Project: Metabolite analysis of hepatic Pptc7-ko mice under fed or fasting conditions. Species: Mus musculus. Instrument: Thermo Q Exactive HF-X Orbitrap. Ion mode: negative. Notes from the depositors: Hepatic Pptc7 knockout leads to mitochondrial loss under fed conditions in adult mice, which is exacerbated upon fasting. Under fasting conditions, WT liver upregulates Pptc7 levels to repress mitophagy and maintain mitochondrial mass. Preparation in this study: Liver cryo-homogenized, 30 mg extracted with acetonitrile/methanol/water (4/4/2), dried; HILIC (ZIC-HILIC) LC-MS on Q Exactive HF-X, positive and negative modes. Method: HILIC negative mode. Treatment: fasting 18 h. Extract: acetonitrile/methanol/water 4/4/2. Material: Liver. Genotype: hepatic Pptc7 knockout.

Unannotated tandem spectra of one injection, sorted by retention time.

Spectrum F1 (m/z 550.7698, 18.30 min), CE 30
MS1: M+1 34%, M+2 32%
M/Z, abundance
121.1132, 1
227.9526, 2
249.8083, 1
274.8811, 10
288.3469, 1
322.9213, 1
443.1548, 1
508.8104, 2
532.7592, 54
550.7701, 100

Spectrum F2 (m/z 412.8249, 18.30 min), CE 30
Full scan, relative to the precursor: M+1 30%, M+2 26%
M/Z, abundance
82.9532, 2
412.8254, 100

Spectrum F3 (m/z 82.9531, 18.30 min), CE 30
M/Z, abundance
66.9582, 4
82.9532, 100

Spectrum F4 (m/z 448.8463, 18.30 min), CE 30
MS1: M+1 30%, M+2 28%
M/Z, abundance
412.8253, 100

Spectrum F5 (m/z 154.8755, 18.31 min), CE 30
M/Z, abundance
59.0128, 100
136.9360, 3

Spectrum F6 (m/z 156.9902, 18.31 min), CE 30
M/Z, abundance
59.0128, 100
61.0171, 7

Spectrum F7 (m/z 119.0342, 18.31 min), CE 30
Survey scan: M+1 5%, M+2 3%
M/Z, abundance
51.4940, 100
73.1545, 85
80.4790, 98
87.3917, 100
89.0381, 89
105.0455, 98

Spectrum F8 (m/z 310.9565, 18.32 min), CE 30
M/Z, abundance
232.9246, 3
274.8813, 100
292.8918, 56

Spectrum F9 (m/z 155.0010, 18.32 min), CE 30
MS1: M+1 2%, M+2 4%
M/Z, abundance
59.0129, 100
136.9360, 4

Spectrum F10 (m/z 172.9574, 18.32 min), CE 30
M/Z, abundance
154.9467, 100
172.9574, 14

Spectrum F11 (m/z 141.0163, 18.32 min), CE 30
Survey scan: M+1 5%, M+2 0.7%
M/Z, abundance
59.0128, 100
63.9233, 10
63.9862, 10
127.0136, 12

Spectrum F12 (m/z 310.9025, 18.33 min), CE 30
M/Z, abundance
232.9245, 3
274.8812, 100
292.8918, 56

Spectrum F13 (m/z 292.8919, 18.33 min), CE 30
M/Z, abundance
232.9247, 16
274.8813, 100
292.8918, 26

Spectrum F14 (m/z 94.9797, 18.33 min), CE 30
M/Z, abundance
76.9691, 100
94.9797, 26

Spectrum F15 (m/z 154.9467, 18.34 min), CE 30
M/Z, abundance
59.0128, 100
136.9359, 3
154.9466, 29

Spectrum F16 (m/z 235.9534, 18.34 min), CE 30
M/Z, abundance
61.9873, 100
217.9092, 5

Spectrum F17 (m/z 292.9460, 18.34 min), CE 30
M/Z, abundance
232.9246, 17
274.8810, 100

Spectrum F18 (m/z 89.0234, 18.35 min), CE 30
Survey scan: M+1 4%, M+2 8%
M/Z, abundance
60.9920, 3
71.0128, 2
89.0234, 100

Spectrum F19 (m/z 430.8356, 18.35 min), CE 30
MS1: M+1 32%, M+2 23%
M/Z, abundance
412.8254, 100

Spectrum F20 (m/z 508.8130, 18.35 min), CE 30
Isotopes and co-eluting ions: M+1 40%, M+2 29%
M/Z, abundance
412.8251, 5
490.8024, 41
508.8131, 100

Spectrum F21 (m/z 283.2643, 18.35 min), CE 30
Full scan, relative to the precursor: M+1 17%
M/Z, abundance
282.9557, 1
283.2644, 100

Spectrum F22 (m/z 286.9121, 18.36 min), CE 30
M/Z, abundance
232.9247, 100

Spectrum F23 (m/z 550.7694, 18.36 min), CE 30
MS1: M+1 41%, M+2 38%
M/Z, abundance
53.0738, 1
81.0909, 1
95.8716, 1
100.0464, 1
102.8796, 1
138.0557, 1
164.0609, 2
187.8840, 1
274.8813, 8
425.2054, 1
450.8983, 1
508.8110, 2
532.7590, 50
550.7700, 100

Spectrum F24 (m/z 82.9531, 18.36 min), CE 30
M/Z, abundance
66.9583, 3
82.9532, 100

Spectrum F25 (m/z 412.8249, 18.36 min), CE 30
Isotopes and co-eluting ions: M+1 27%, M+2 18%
M/Z, abundance
82.9532, 2
370.8691, 1
412.8255, 100

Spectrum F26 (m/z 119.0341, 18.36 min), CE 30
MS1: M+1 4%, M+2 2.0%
M/Z, abundance
50.9339, 79
56.2655, 84
60.7894, 71
75.1275, 81
88.3798, 90
93.5929, 94
106.4983, 100

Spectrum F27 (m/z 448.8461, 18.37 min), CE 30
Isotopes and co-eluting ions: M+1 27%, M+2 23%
M/Z, abundance
412.8255, 100

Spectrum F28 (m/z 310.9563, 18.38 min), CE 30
M/Z, abundance
232.9244, 3
274.8811, 100
292.8917, 55

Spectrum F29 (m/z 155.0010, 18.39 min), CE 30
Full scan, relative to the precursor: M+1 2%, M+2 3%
M/Z, abundance
59.0128, 100
136.9360, 3

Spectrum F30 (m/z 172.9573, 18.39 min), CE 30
M/Z, abundance
154.9467, 100
172.9574, 13

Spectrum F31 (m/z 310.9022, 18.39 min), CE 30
M/Z, abundance
232.9247, 3
274.8812, 100
292.8918, 59

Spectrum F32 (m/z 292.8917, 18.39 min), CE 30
M/Z, abundance
232.9246, 17
274.8811, 100
292.8916, 25

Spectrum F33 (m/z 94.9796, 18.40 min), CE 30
M/Z, abundance
76.9691, 100
94.9797, 25

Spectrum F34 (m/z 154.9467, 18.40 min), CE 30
M/Z, abundance
59.0128, 100
136.9360, 4
154.9467, 32

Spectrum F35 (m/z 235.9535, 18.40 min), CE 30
M/Z, abundance
61.9873, 100
217.9096, 5

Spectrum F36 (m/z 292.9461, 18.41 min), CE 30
M/Z, abundance
232.9247, 17
274.8812, 100

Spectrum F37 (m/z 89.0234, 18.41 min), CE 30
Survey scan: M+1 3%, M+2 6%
M/Z, abundance
60.9920, 2
71.0128, 3
75.9640, 1
87.0078, 2
89.0235, 100

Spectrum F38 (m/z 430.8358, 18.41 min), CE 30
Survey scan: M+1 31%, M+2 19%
M/Z, abundance
412.8254, 100

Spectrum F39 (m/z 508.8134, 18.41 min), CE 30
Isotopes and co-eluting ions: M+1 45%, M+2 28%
M/Z, abundance
227.1610, 1
412.8256, 5
472.7906, 1
490.8028, 45
508.8134, 100

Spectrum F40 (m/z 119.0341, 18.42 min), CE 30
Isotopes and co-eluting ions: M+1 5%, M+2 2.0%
M/Z, abundance
57.8080, 76
59.3484, 81
65.6612, 76
65.8590, 85
66.1549, 79
68.3395, 81
69.9593, 76
77.5119, 77
94.0291, 92
98.8188, 76
113.2593, 100
117.4817, 81

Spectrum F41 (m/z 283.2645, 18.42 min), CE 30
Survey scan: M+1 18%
M/Z, abundance
282.9569, 1
283.2646, 100

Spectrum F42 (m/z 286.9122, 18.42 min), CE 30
M/Z, abundance
232.9247, 100

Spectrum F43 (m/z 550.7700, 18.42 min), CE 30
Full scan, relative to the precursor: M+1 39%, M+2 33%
M/Z, abundance
97.9876, 1
274.8813, 9
454.4624, 1
470.8749, 1
495.1525, 1
508.8149, 2
532.7592, 45
550.7700, 100

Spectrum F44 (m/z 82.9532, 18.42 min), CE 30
M/Z, abundance
66.9582, 3
82.9532, 100

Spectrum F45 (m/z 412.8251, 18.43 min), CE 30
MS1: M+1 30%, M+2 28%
M/Z, abundance
82.9532, 1
412.8253, 100

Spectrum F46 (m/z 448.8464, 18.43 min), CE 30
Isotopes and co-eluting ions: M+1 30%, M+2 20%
M/Z, abundance
412.8255, 100

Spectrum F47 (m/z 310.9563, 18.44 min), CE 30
M/Z, abundance
232.9247, 3
274.8812, 100
292.8918, 57

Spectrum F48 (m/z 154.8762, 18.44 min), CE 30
M/Z, abundance
59.0128, 100
136.9360, 3

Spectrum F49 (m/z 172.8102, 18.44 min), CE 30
M/Z, abundance
154.9467, 100

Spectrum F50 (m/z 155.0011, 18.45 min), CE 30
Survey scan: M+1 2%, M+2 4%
M/Z, abundance
58.9835, 2
59.0128, 100
136.9360, 3

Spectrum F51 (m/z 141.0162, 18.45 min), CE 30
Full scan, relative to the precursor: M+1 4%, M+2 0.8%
M/Z, abundance
57.0197, 9
59.0128, 100
81.1087, 10
85.8879, 13
93.0869, 13
129.0389, 11

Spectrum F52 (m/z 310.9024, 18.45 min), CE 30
M/Z, abundance
232.9247, 3
274.8813, 100
292.8919, 56

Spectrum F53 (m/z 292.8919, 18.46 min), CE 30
M/Z, abundance
232.9249, 15
274.8814, 100
292.8920, 25

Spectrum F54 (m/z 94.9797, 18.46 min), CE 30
M/Z, abundance
76.9691, 100
94.9797, 25

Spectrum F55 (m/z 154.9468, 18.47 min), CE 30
M/Z, abundance
58.9835, 2
59.0128, 100
136.9361, 3
154.9468, 29

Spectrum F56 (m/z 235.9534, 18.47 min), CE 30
M/Z, abundance
59.0128, 2
61.9873, 100
217.9095, 5

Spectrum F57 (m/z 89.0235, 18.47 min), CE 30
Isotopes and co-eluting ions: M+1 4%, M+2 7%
M/Z, abundance
55.8920, 1
60.9920, 2
71.0129, 1
87.0078, 2
89.0235, 100

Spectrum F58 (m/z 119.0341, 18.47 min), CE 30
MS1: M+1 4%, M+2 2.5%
M/Z, abundance
51.6151, 95
60.7329, 100
77.2856, 88
95.4277, 98
108.6713, 93
114.0605, 92

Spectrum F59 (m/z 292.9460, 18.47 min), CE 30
M/Z, abundance
232.9247, 18
274.8813, 100

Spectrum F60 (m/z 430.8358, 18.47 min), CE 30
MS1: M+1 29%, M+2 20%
M/Z, abundance
412.8253, 100

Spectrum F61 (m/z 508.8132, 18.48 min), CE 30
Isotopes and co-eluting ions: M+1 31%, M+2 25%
M/Z, abundance
412.8251, 5
490.8026, 42
508.8132, 100

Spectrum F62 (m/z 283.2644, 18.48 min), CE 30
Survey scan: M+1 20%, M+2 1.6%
M/Z, abundance
282.9558, 1
283.2644, 100

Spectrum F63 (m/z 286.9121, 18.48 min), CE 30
M/Z, abundance
232.9247, 100

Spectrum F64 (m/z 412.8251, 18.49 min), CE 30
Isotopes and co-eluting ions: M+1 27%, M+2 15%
M/Z, abundance
82.9532, 2
412.8255, 100

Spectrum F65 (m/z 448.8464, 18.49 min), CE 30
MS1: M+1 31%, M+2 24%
M/Z, abundance
412.8253, 100

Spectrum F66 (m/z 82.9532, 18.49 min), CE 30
M/Z, abundance
66.9582, 4
82.9532, 100

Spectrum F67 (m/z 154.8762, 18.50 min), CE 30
M/Z, abundance
59.0128, 100
136.9359, 3

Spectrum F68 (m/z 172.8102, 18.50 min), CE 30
M/Z, abundance
154.9467, 100

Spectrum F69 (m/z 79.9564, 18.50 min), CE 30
M/Z, abundance
79.9565, 100
80.0023, 1

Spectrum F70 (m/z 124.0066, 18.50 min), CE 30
M/Z, abundance
72.8977, 1
73.0659, 1
79.9564, 30
124.0066, 100

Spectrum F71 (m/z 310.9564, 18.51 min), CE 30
M/Z, abundance
232.9246, 2
274.8812, 100
292.8918, 56

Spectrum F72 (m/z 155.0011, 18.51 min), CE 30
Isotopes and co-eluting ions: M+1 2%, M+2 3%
M/Z, abundance
59.0128, 100
136.9360, 3

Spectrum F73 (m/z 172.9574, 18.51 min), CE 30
M/Z, abundance
154.9467, 100
172.9574, 13

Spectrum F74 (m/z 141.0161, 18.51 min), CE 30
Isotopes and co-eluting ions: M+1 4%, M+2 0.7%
M/Z, abundance
51.9593, 12
59.0128, 100
124.8320, 13
131.1238, 13
